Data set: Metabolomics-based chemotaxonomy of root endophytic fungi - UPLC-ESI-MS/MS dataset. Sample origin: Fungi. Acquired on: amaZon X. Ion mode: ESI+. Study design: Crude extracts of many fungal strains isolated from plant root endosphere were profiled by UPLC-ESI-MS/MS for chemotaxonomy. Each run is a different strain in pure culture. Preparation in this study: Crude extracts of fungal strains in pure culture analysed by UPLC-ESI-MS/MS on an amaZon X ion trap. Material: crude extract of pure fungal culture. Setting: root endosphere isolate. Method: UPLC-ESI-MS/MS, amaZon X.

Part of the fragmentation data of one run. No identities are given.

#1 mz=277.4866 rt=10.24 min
107.1378 [17.43%]
119.1265 [12.96%]
121.1398 [25.54%]
123.0639 [14.84%]
131.1464 [29.71%]
133.1248 [27.76%]
135.1221 [28.96%]
137.1317 [11.61%]
145.1284 [14.22%]
147.1369 [27.83%]
149.1746 [31.01%]
151.1499 [29.52%]
161.1432 [44.07%]
162.1736 [14.14%]
163.1517 [24.30%]
165.1304 [53.47%]
167.1473 [10.58%]
171.1480 [41.65%]
173.1088 [12.06%]
175.1103 [48.58%]
177.1149 [23.45%]
179.1314 [63.57%]
180.1922 [10.08%]
185.0847 [17.25%]
189.1039 [32.98%]
193.0529 [10.19%]
199.1507 [17.77%]
207.1443 [31.71%]
217.1353 [13.51%]
221.1129 [20.62%]
231.1939 [40.65%]
235.1048 [23.68%]
241.1566 [100.00%]
242.2646 [10.58%]
259.1796 [88.67%]
260.2286 [15.01%]

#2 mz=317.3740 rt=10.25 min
143.0531 [6.71%]
145.1436 [13.72%]
147.0524 [7.04%]
161.0842 [8.33%]
164.1780 [8.15%]
171.0220 [11.18%]
172.8969 [10.52%]
175.1467 [8.69%]
176.0845 [6.33%]
182.1151 [4.75%]
185.0522 [10.60%]
201.1577 [13.37%]
205.9283 [11.99%]
227.1156 [6.09%]
241.1891 [49.24%]
243.1451 [76.56%]
244.0398 [3.54%]
245.1467 [7.09%]
257.2528 [30.69%]
258.2290 [30.40%]
259.1781 [12.92%]
267.1153 [7.18%]
269.2075 [4.37%]
270.0219 [25.39%]
271.1464 [6.77%]
273.2720 [6.92%]
279.1156 [9.01%]
280.1417 [9.06%]
284.2388 [3.98%]
285.2024 [28.91%]
297.3035 [100.00%]
297.7914 [4.48%]
298.1331 [15.17%]
298.3401 [35.21%]
299.1133 [25.10%]
300.3657 [17.98%]

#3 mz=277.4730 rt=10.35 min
105.0940 [6.45%]
107.1204 [16.85%]
119.1073 [10.76%]
121.1239 [33.13%]
123.1278 [12.31%]
125.1376 [8.50%]
131.1501 [5.26%]
135.1452 [34.55%]
137.1128 [11.38%]
145.1508 [5.82%]
147.1250 [19.25%]
149.1450 [27.83%]
151.1477 [15.33%]
159.0864 [5.13%]
161.1213 [22.09%]
163.1644 [42.60%]
165.1639 [9.63%]
167.1177 [4.94%]
171.1145 [10.52%]
173.1518 [7.71%]
175.1094 [19.48%]
177.1691 [30.98%]
179.0762 [6.69%]
181.1929 [7.53%]
185.1169 [10.30%]
189.1426 [35.16%]
199.1140 [4.97%]
203.1795 [14.78%]
207.0757 [11.28%]
213.1449 [5.28%]
217.1579 [6.67%]
221.1396 [14.09%]
231.1817 [15.36%]
235.1762 [11.54%]
241.1756 [22.03%]
259.2043 [100.00%]

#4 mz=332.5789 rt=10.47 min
119.1356 [1.62%]
121.1156 [1.16%]
143.1604 [2.73%]
147.1440 [1.58%]
150.9535 [1.23%]
153.1735 [1.43%]
173.1230 [3.67%]
176.9790 [1.64%]
190.0848 [1.28%]
191.0769 [1.61%]
195.0767 [1.46%]
199.0202 [1.51%]
201.2406 [2.45%]
215.1780 [1.13%]
216.0667 [9.03%]
217.0463 [1.26%]
219.2252 [1.42%]
227.9593 [1.54%]
240.2613 [100.00%]
241.2785 [16.02%]
243.0844 [1.35%]
245.1292 [1.52%]
263.1430 [3.02%]
268.9916 [2.07%]
271.1593 [4.72%]
273.1771 [2.59%]
275.2145 [4.41%]
277.1370 [4.63%]
279.1780 [1.18%]
289.1512 [2.12%]
289.3284 [1.16%]
295.1318 [1.59%]
296.2807 [1.79%]
312.3275 [2.70%]
313.2830 [13.67%]
315.1459 [4.46%]

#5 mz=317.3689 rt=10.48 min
131.1678 [2.57%]
146.9907 [2.36%]
149.1435 [1.47%]
154.9595 [1.21%]
161.0884 [4.18%]
171.0844 [1.84%]
173.1063 [3.53%]
177.0845 [3.86%]
178.1780 [1.72%]
183.1468 [4.21%]
201.0834 [1.91%]
203.0216 [3.28%]
219.2090 [1.36%]
227.1156 [2.58%]
229.0219 [1.35%]
241.1466 [3.30%]
243.2252 [15.75%]
244.1152 [2.67%]
245.1280 [2.16%]
247.1158 [1.77%]
255.1470 [3.50%]
257.1053 [6.03%]
258.1157 [1.16%]
259.0850 [1.19%]
267.2092 [1.02%]
272.2407 [5.15%]
273.0844 [3.67%]
286.2718 [2.14%]
287.2282 [5.37%]
297.3601 [100.00%]
298.3550 [19.84%]
299.2056 [1.08%]

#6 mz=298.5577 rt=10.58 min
137.1042 [2.23%]
151.0829 [16.33%]
279.2815 [100.00%]

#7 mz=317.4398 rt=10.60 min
106.0518 [7.65%]
119.0481 [27.25%]
138.9590 [39.43%]
156.0315 [22.30%]
157.1139 [9.42%]
159.2075 [5.49%]
170.1432 [14.86%]
173.1156 [14.33%]
178.0837 [16.81%]
207.9544 [4.27%]
208.1806 [13.29%]
216.1467 [22.78%]
221.0532 [30.59%]
229.0527 [15.65%]
233.1155 [19.52%]
243.1520 [38.57%]
244.2405 [25.83%]
256.2397 [7.41%]
257.2939 [53.91%]
270.2723 [36.08%]
275.0835 [44.53%]
285.0211 [6.75%]
285.2130 [8.64%]
288.0636 [56.79%]
294.8344 [12.04%]
297.3396 [100.00%]
297.9110 [4.61%]
298.2441 [39.23%]
298.3541 [8.84%]
299.1506 [37.72%]
299.9410 [3.36%]
300.2110 [22.16%]

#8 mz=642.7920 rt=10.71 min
279.0600 [2.35%]
305.1046 [3.55%]
328.1065 [3.53%]
329.1067 [2.03%]
330.1658 [5.43%]
347.1162 [9.03%]
348.1429 [32.98%]
349.1319 [100.00%]
350.1700 [23.73%]
351.1125 [2.89%]
368.1008 [2.06%]
369.2995 [3.16%]
403.0172 [9.25%]
403.3549 [2.70%]
490.1717 [6.10%]
492.2158 [11.57%]
498.1322 [2.11%]
498.9657 [3.76%]
499.2278 [3.35%]
500.2285 [3.08%]
502.1910 [2.02%]
504.2481 [2.73%]
554.1705 [2.16%]
568.3184 [3.80%]
571.1921 [3.04%]
572.2360 [2.69%]
583.3079 [5.21%]
585.2264 [12.43%]
586.2139 [20.63%]
587.1445 [5.01%]
599.2013 [2.94%]
600.1617 [2.38%]
606.2321 [2.09%]
624.3185 [34.94%]
625.3148 [11.66%]
626.2667 [2.64%]

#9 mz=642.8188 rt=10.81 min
301.1973 [3.07%]
311.1263 [4.44%]
330.1017 [6.64%]
347.1836 [13.07%]
348.1133 [44.24%]
349.1082 [100.00%]
350.1244 [23.91%]
351.1263 [3.79%]
365.3040 [3.38%]
369.3864 [4.81%]
371.2358 [6.43%]
372.2769 [3.06%]
400.4261 [4.79%]
402.9747 [9.42%]
445.0070 [3.14%]
459.2099 [7.64%]
475.2652 [6.54%]
481.9727 [3.11%]
490.1955 [13.85%]
492.1738 [9.81%]
498.1301 [6.29%]
499.2018 [9.75%]
500.1773 [6.35%]
513.2147 [3.21%]
514.3445 [6.86%]
561.3854 [3.30%]
571.2407 [5.53%]
583.3159 [3.31%]
585.1808 [16.25%]
586.2441 [26.32%]
587.1692 [9.05%]
599.1555 [5.47%]
623.1494 [4.00%]
624.2965 [68.65%]
625.2734 [27.29%]
626.2977 [6.61%]

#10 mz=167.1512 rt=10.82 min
109.2569 [50.63%]
109.7424 [100.00%]
119.0511 [33.30%]
121.0849 [23.72%]
127.0839 [31.84%]

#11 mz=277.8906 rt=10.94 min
105.1167 [5.46%]
107.1381 [9.09%]
109.1437 [10.22%]
119.1079 [4.04%]
121.1489 [6.62%]
125.1547 [15.66%]
131.0513 [5.16%]
133.0523 [3.67%]
135.1451 [18.59%]
137.0505 [6.12%]
145.0870 [4.86%]
147.1397 [3.85%]
149.1018 [8.29%]
151.1065 [34.69%]
161.1661 [6.82%]
163.1532 [3.51%]
165.1764 [6.59%]
167.1137 [100.00%]
168.0849 [5.84%]
171.0002 [3.80%]
175.1680 [14.25%]
177.1822 [5.83%]
179.1072 [12.84%]
185.0113 [5.97%]
187.1127 [4.97%]
189.1661 [3.68%]
203.1051 [4.47%]
207.1427 [5.10%]
213.1062 [5.05%]
231.2321 [13.43%]
232.1487 [3.44%]
241.2034 [11.96%]
249.1305 [3.73%]
253.8210 [4.44%]
259.1824 [28.15%]
260.1271 [5.33%]

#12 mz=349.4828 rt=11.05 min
119.1368 [6.96%]
125.1463 [6.92%]
131.1136 [7.93%]
133.1537 [10.28%]
135.1736 [12.73%]
145.0924 [8.64%]
147.1813 [9.83%]
149.1902 [19.59%]
153.1513 [8.37%]
159.1412 [16.26%]
161.1678 [11.35%]
171.1373 [6.79%]
173.1167 [8.96%]
175.1688 [7.72%]
177.1820 [12.51%]
187.1845 [20.10%]
201.1966 [8.56%]
203.2183 [5.26%]
205.1346 [21.69%]
215.1512 [5.68%]
217.1351 [7.21%]
231.1991 [5.80%]
233.2465 [11.30%]
257.2441 [54.30%]
258.1833 [12.65%]
267.2047 [7.38%]
269.2020 [6.59%]
275.2341 [81.79%]
276.2651 [12.88%]
277.2444 [11.42%]
279.1356 [5.92%]
285.2258 [10.64%]
303.1971 [100.00%]
304.2153 [20.73%]
331.2068 [56.10%]
332.1913 [10.69%]

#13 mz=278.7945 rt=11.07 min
105.1031 [17.22%]
109.1103 [50.93%]
119.1508 [35.96%]
121.1206 [70.31%]
125.1356 [27.27%]
135.0793 [43.95%]
137.0768 [31.05%]
147.0154 [18.12%]
149.1372 [79.83%]
151.1085 [100.00%]
152.0625 [20.23%]
153.0819 [22.25%]
159.0981 [19.26%]
161.1704 [39.31%]
163.1477 [43.63%]
167.0888 [83.89%]
171.1145 [20.23%]
173.1321 [57.91%]
175.1350 [32.28%]
177.1411 [47.49%]
179.1450 [36.40%]
181.0784 [18.44%]
185.0844 [19.02%]
187.1737 [28.74%]
195.1387 [26.54%]
201.0628 [35.89%]
203.1414 [26.73%]
209.1407 [41.99%]
223.1660 [27.32%]
231.1890 [29.42%]
235.1697 [21.17%]
241.1469 [47.80%]
243.1899 [69.78%]
249.2280 [33.33%]
259.1690 [83.06%]
261.1633 [50.15%]

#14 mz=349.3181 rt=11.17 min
119.0859 [14.61%]
121.1532 [20.04%]
125.0954 [22.92%]
133.0925 [17.66%]
135.1553 [24.55%]
145.1418 [15.06%]
147.1188 [13.35%]
149.1564 [29.27%]
159.1142 [42.11%]
161.1611 [19.30%]
163.1434 [25.37%]
175.1132 [23.60%]
177.1205 [41.04%]
185.1284 [20.57%]
187.1191 [21.81%]
189.1597 [16.39%]
191.2208 [18.68%]
199.1358 [11.83%]
203.2230 [30.52%]
205.0847 [32.20%]
219.1120 [21.83%]
231.2149 [22.74%]
249.2032 [22.91%]
257.2100 [70.36%]
263.1138 [17.15%]
269.2438 [28.39%]
275.2149 [90.92%]
277.2635 [58.74%]
287.1763 [18.59%]
291.2147 [62.99%]
292.2474 [12.82%]
303.2124 [100.00%]
304.1915 [24.51%]
329.2697 [24.28%]
331.1898 [64.79%]
332.2153 [29.81%]

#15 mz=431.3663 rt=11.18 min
153.1012 [3.35%]
154.0731 [1.60%]
270.0220 [1.71%]
301.1989 [56.45%]
302.2253 [7.35%]
310.1543 [1.02%]
311.3205 [54.64%]
312.2585 [11.11%]
313.3477 [2.37%]
319.2151 [100.00%]
320.2141 [16.55%]
321.2268 [1.54%]
338.1796 [1.79%]
413.1805 [1.96%]
415.1282 [1.50%]
415.3563 [1.33%]
429.2626 [1.02%]

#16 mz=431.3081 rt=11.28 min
151.1296 [1.61%]
153.0556 [12.12%]
301.1908 [54.00%]
302.2016 [12.47%]
309.3223 [1.38%]
310.1490 [1.82%]
311.3539 [62.84%]
312.3140 [18.07%]
313.2120 [1.13%]
315.1824 [1.09%]
317.1736 [1.90%]
319.1881 [100.00%]
320.1700 [16.11%]
334.1943 [1.20%]
395.0361 [1.55%]
411.1690 [2.23%]
411.3732 [1.62%]
412.0703 [1.59%]
412.3194 [3.85%]
413.2686 [7.00%]
414.1077 [1.12%]
414.3529 [1.32%]
415.2517 [4.07%]
420.7027 [1.80%]
429.3251 [2.62%]

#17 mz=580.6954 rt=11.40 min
177.1295 [3.62%]
199.0437 [2.47%]
221.1220 [6.83%]
271.0627 [2.76%]
272.0534 [2.69%]
274.1796 [2.48%]
309.0281 [3.01%]
314.8969 [3.26%]
315.1469 [4.30%]
316.1028 [2.81%]
320.6584 [5.17%]
342.6971 [3.36%]
364.7852 [2.20%]
377.2726 [3.36%]
399.2506 [2.38%]
421.3179 [2.17%]
472.2007 [5.55%]
472.7385 [4.71%]
473.2957 [2.41%]
480.7866 [32.25%]
481.2294 [6.75%]
506.1605 [2.28%]
549.8314 [2.32%]
571.1565 [2.23%]
571.8181 [100.00%]
572.3071 [42.68%]
572.8626 [6.62%]
573.4031 [2.44%]

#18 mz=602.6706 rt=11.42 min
177.0808 [18.87%]
230.1049 [12.67%]
243.0658 [5.36%]
248.0218 [8.81%]
257.9177 [5.13%]
265.1685 [5.14%]
273.1685 [16.05%]
273.7114 [10.51%]
283.2344 [5.62%]
309.1958 [6.20%]
315.1047 [10.87%]
320.7425 [8.42%]
325.3031 [5.98%]
354.2405 [5.90%]
371.6781 [6.02%]
420.4439 [5.02%]
465.2723 [5.18%]
494.2307 [6.80%]
494.6974 [7.57%]
502.7426 [42.11%]
503.1197 [9.36%]
504.2028 [7.48%]
549.8210 [13.45%]
571.8711 [5.23%]
572.8665 [8.84%]
585.8654 [8.25%]
587.2656 [9.20%]
590.2405 [5.92%]
593.7815 [100.00%]
594.2970 [63.38%]

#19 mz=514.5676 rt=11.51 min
177.1474 [2.51%]
199.0700 [2.17%]
221.0932 [1.95%]
243.0807 [1.07%]
265.1386 [1.84%]
270.7293 [1.30%]
271.0026 [1.59%]
309.1523 [1.65%]
315.2542 [1.70%]
320.6957 [1.98%]
393.1890 [1.27%]
405.9187 [1.45%]
406.2427 [9.64%]
406.6781 [3.19%]
407.3446 [2.15%]
408.1640 [1.65%]
414.7363 [12.67%]
415.2394 [7.01%]
415.7413 [1.30%]
417.7475 [1.24%]
461.7669 [2.88%]
478.8456 [1.54%]
483.6958 [2.17%]
497.2933 [3.74%]
503.3028 [1.06%]
504.2346 [1.42%]
505.8389 [100.00%]
506.2806 [37.30%]
506.7949 [5.34%]
507.3076 [1.65%]
507.6168 [1.93%]

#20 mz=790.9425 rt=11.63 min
221.1177 [1.63%]
265.1625 [2.21%]
271.2341 [8.50%]
272.1329 [1.68%]
283.2946 [1.55%]
309.0918 [6.40%]
311.1897 [1.88%]
315.2620 [14.72%]
315.9160 [1.11%]
316.2676 [1.47%]
327.0668 [1.14%]
353.1093 [3.27%]
355.2026 [1.08%]
373.3911 [1.14%]
397.1452 [5.06%]
399.2303 [1.17%]
415.1667 [1.18%]
441.2467 [2.14%]
465.4004 [2.20%]
466.1479 [1.04%]
485.2856 [3.06%]
503.2700 [3.51%]
509.3443 [2.38%]
547.2732 [1.70%]
553.3499 [2.48%]
591.2527 [20.36%]
592.3138 [3.28%]
641.3678 [1.88%]
685.1122 [1.72%]
685.3994 [4.91%]
729.3696 [7.94%]
729.5798 [1.48%]
772.2719 [1.03%]
773.4456 [100.00%]
774.0815 [4.68%]
774.4371 [23.11%]

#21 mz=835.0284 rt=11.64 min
265.0803 [3.69%]
267.1620 [5.30%]
309.1520 [5.55%]
311.1795 [3.02%]
314.7007 [2.81%]
315.1701 [11.18%]
316.2810 [1.67%]
333.9321 [1.73%]
352.8031 [1.71%]
353.1404 [7.34%]
355.3460 [2.39%]
397.1597 [5.10%]
399.0870 [1.54%]
441.0220 [5.80%]
459.2094 [1.49%]
485.2076 [2.14%]
509.1494 [1.91%]
521.3656 [2.01%]
529.2328 [1.60%]
530.2416 [2.24%]
534.0424 [5.01%]
546.9907 [1.67%]
547.2896 [3.39%]
617.2103 [1.66%]
635.2843 [15.19%]
636.1741 [4.81%]
643.5217 [1.79%]
684.8696 [1.86%]
685.4283 [3.35%]
729.5144 [2.74%]
730.5342 [4.14%]
773.0574 [1.68%]
773.3835 [2.76%]
816.0965 [3.36%]
817.4764 [100.00%]
818.3923 [25.81%]

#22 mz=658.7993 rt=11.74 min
220.8760 [1.77%]
221.1597 [1.09%]
265.1112 [4.88%]
267.1093 [1.76%]
271.1295 [7.29%]
272.0858 [1.16%]
283.2254 [1.22%]
309.1077 [1.97%]
314.6772 [1.34%]
315.1812 [8.35%]
316.0508 [1.86%]
353.1212 [2.99%]
354.1707 [1.12%]
371.2361 [1.16%]
402.0624 [1.11%]
421.3875 [3.33%]
422.3616 [1.70%]
441.1677 [1.16%]
459.2673 [16.80%]
460.1869 [3.80%]
465.2344 [1.87%]
553.3805 [3.75%]
554.4091 [2.92%]
597.3562 [3.89%]
640.4825 [5.11%]
641.3630 [100.00%]
642.3676 [19.20%]
643.1547 [1.32%]

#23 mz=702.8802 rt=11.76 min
221.1426 [10.06%]
223.0901 [5.32%]
226.1783 [3.38%]
239.0217 [1.73%]
249.2407 [2.52%]
264.9923 [4.97%]
265.2321 [1.60%]
267.0880 [4.19%]
271.0060 [4.59%]
271.2751 [4.73%]
272.1409 [2.99%]
284.9594 [1.87%]
308.0842 [1.86%]
309.0532 [2.42%]
315.1673 [1.88%]
327.1558 [3.54%]
353.3293 [3.03%]
377.2872 [2.33%]
415.2379 [4.87%]
447.2413 [2.04%]
465.3857 [2.72%]
485.2094 [2.43%]
503.2275 [14.76%]
504.0065 [2.07%]
504.2906 [5.39%]
553.4597 [2.06%]
578.8348 [3.51%]
579.2515 [1.78%]
580.5214 [1.45%]
597.1486 [3.25%]
641.2493 [2.49%]
642.2972 [1.66%]
684.6471 [1.38%]
685.4457 [100.00%]
686.3557 [26.86%]
687.3342 [2.29%]

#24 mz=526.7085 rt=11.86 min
221.1932 [1.92%]
271.1793 [1.57%]
315.2657 [5.11%]
316.1942 [1.55%]
327.1898 [12.35%]
328.1594 [3.35%]
421.2528 [1.23%]
421.4582 [1.35%]
422.3185 [1.11%]
465.3554 [1.54%]
509.3541 [100.00%]
510.3170 [28.22%]
511.2171 [1.59%]

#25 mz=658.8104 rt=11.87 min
220.9738 [5.35%]
223.1375 [2.01%]
227.0331 [1.53%]
265.1692 [3.16%]
271.1578 [5.95%]
307.1156 [1.33%]
309.1028 [1.31%]
315.1711 [5.83%]
327.2712 [4.85%]
353.1898 [2.19%]
371.0854 [2.05%]
372.0425 [2.00%]
377.4290 [1.30%]
397.0504 [2.54%]
414.8055 [1.41%]
415.3081 [3.10%]
415.9282 [1.96%]
420.9913 [1.51%]
440.9680 [1.59%]
458.0480 [2.06%]
458.7420 [1.51%]
459.1975 [22.85%]
460.2763 [6.80%]
509.4071 [2.65%]
552.9648 [1.31%]
553.1389 [2.10%]
553.3242 [1.47%]
554.3448 [3.25%]
597.2682 [6.38%]
598.2233 [3.29%]
639.9700 [1.67%]
640.3703 [3.16%]
640.7148 [1.44%]
641.3742 [100.00%]
642.4121 [19.01%]
643.3860 [3.62%]

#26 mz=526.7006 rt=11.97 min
177.0831 [1.69%]
221.0996 [2.69%]
265.0544 [1.37%]
271.0801 [1.75%]
309.1219 [1.83%]
314.7028 [1.06%]
314.9386 [1.59%]
315.2508 [4.82%]
316.3196 [1.22%]
327.1574 [15.17%]
328.1706 [2.32%]
421.3298 [2.38%]
465.2748 [1.19%]
508.3478 [1.04%]
508.7770 [3.49%]
509.3401 [100.00%]
510.3048 [26.42%]
511.2885 [4.09%]

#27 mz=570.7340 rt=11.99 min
177.0956 [3.28%]
221.0976 [1.71%]
265.0905 [2.34%]
271.2346 [4.81%]
272.0950 [1.03%]
283.1573 [1.99%]
315.2405 [5.80%]
316.2731 [2.27%]
327.1860 [1.89%]
371.1750 [22.52%]
372.2065 [3.89%]
373.2176 [1.91%]
421.3960 [1.10%]
465.3397 [2.11%]
509.2948 [3.23%]
552.5383 [2.14%]
553.3409 [100.00%]
554.3190 [31.54%]
555.3374 [3.59%]

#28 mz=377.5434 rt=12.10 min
129.1469 [2.07%]
133.0753 [24.37%]
142.1239 [4.43%]
151.0768 [9.36%]
157.1073 [13.55%]
159.0913 [15.42%]
160.1786 [2.28%]
171.0874 [16.80%]
171.9815 [2.44%]
177.0956 [13.78%]
178.1020 [3.69%]
183.1266 [5.73%]
185.0336 [3.17%]
195.1007 [100.00%]
196.0235 [4.53%]
196.2106 [3.18%]
197.1096 [3.45%]
199.1260 [4.42%]
208.7528 [2.80%]
211.2376 [3.70%]
227.1786 [2.90%]
231.1876 [3.34%]
237.1004 [4.80%]
239.0893 [3.04%]
251.1217 [2.45%]
253.1557 [6.22%]
271.0583 [3.80%]
277.1522 [2.68%]
293.1339 [3.96%]
294.2649 [3.01%]
307.1272 [4.47%]
315.3019 [3.13%]
322.0555 [4.65%]
332.0520 [4.75%]
333.2728 [11.76%]
360.3488 [2.45%]

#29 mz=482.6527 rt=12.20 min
270.8302 [1.12%]
283.1578 [9.28%]
315.2704 [1.61%]
325.2186 [1.27%]
355.1957 [47.71%]
356.2116 [8.39%]
371.2962 [1.32%]
439.2713 [3.44%]
463.2903 [1.08%]
465.3059 [100.00%]
466.3034 [25.85%]
467.2843 [4.81%]

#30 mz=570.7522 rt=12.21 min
177.1238 [6.09%]
220.8456 [2.29%]
221.1230 [4.01%]
265.0859 [3.27%]
271.1797 [5.52%]
272.2147 [1.69%]
283.1600 [2.58%]
291.1539 [2.49%]
309.1351 [2.43%]
314.8186 [1.59%]
315.1615 [4.72%]
334.7601 [1.80%]
353.0548 [1.60%]
370.8950 [1.97%]
371.2195 [33.64%]
372.1742 [4.10%]
373.2052 [1.87%]
397.2385 [1.84%]
405.3501 [1.93%]
450.2177 [5.15%]
458.6719 [3.60%]
461.1938 [1.47%]
464.4712 [2.27%]
465.3398 [2.60%]
466.3536 [1.45%]
506.3770 [2.32%]
509.3637 [1.86%]
510.3645 [2.82%]
531.0054 [1.55%]
535.3525 [2.64%]
540.3921 [1.59%]
551.2917 [2.27%]
552.3945 [4.87%]
553.3695 [100.00%]
554.3180 [24.94%]
555.2679 [2.39%]
